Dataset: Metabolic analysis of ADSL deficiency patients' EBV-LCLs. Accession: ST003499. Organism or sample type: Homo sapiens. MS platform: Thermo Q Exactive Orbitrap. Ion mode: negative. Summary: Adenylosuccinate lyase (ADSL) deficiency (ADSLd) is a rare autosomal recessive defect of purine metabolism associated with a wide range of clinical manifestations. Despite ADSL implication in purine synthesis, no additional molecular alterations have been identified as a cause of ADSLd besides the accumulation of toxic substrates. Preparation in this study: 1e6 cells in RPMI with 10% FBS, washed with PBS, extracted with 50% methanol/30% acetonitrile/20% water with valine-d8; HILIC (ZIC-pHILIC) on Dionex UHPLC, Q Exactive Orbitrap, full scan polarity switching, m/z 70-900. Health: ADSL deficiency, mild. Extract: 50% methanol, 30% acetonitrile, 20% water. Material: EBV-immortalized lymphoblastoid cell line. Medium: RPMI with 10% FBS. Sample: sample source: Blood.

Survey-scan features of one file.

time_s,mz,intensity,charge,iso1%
433,94.984,5.8e4,-,-
435,85.030,4.4e5,1,8
435,80.917,2.3e5,-,-
435,203.093,6.8e4,-,-
435,125.024,5.8e4,-,-
436,101.024,4.3e5,-,-
436,417.189,1.6e5,-,-
436,308.013,1.3e5,-,-
436,114.936,1.1e5,-,-
436,163.040,5.0e4,-,-
437,128.035,4.6e5,-,-
437,71.014,1.9e5,-,-
437,219.164,1.1e5,-,-
437,348.006,8.1e4,-,-
437,116.935,5.9e4,-,-
438,242.042,1.5e5,-,-
438,349.162,1.4e5,-,-
438,253.145,6.7e4,-,-
440,181.070,3.3e5,-,-
440,202.049,3.2e5,-,-
440,360.131,2.9e5,-,-
440,117.929,6.8e4,-,-
441,103.999,5.5e5,-,-
441,76.970,3.5e5,-,-
441,315.094,9.0e4,-,-
441,413.978,5.8e4,-,-
442,219.186,1.1e5,-,-
442,193.087,4.9e4,-,-
443,381.204,7.1e4,-,-
445,211.001,2.2e5,-,-
446,73.030,4.8e5,-,-
446,80.012,4.1e5,-,-
446,214.833,2.0e5,-,-
446,267.160,5.8e4,-,-
446,219.190,5.7e4,-,-
446,298.047,5.5e4,-,-
447,130.931,1.3e5,-,-
447,246.981,6.7e4,-,-
447,83.014,5.0e4,-,-
447,200.174,4.8e4,-,-
449,101.024,5.3e5,-,-
449,227.079,9.9e4,-,-
450,219.186,1.1e5,-,-
451,114.936,1.1e5,-,-
451,132.929,5.3e4,-,-
451,149.024,5.0e4,-,-
452,212.835,1.9e5,-,-
452,282.252,7.5e4,-,-
454,149.046,1.2e5,-,-
454,141.017,5.4e4,-,-
455,222.098,4.4e5,-,-
455,224.999,5.3e4,-,-
456,115.040,4.5e5,-,-
456,165.005,6.5e4,-,-
456,444.199,4.9e4,-,-
457,80.917,2.6e5,-,-
457,110.000,1.3e5,-,-
457,206.103,5.8e4,-,-
457,277.087,5.3e4,-,-
457,284.983,5.0e4,-,-
459,157.037,5.3e5,1,5
459,95.980,5.2e5,-,-
459,76.970,3.4e5,-,-
459,185.046,9.0e4,-,-
459,111.045,8.2e4,-,-
459,241.072,5.0e4,-,-
460,166.013,8.6e4,-,-
460,97.004,8.4e4,-,-
460,315.058,6.3e4,-,-
460,219.210,6.0e4,-,-
461,144.030,5.3e4,-,-
462,73.030,4.8e5,-,-
462,330.172,5.4e4,-,-
464,219.190,5.7e4,-,-
466,73.030,4.8e5,-,-
466,125.900,3.3e5,-,-
466,219.160,5.0e4,-,-
468,103.999,5.4e5,-,-
468,131.035,1.7e5,-,-
469,253.093,8.6e4,-,-
471,139.976,6.7e4,-,-
471,219.142,6.6e4,-,-
471,109.030,6.1e4,-,-
473,305.176,4.9e4,-,-
474,166.044,1.3e5,-,-
476,94.993,5.6e4,-,-
476,202.072,5.0e4,-,-
476,283.155,4.9e4,-,-
478,73.030,4.6e5,-,-
478,80.917,2.9e5,-,-
479,375.968,6.7e4,-,-
479,219.208,6.3e4,-,-
479,338.004,5.9e4,-,-
479,186.021,5.7e4,-,-
479,248.021,5.6e4,-,-
479,309.996,5.4e4,-,-
480,203.053,8.6e4,-,-
480,204.031,7.2e4,-,-
480,194.940,6.9e4,-,-
480,204.913,5.9e4,-,-
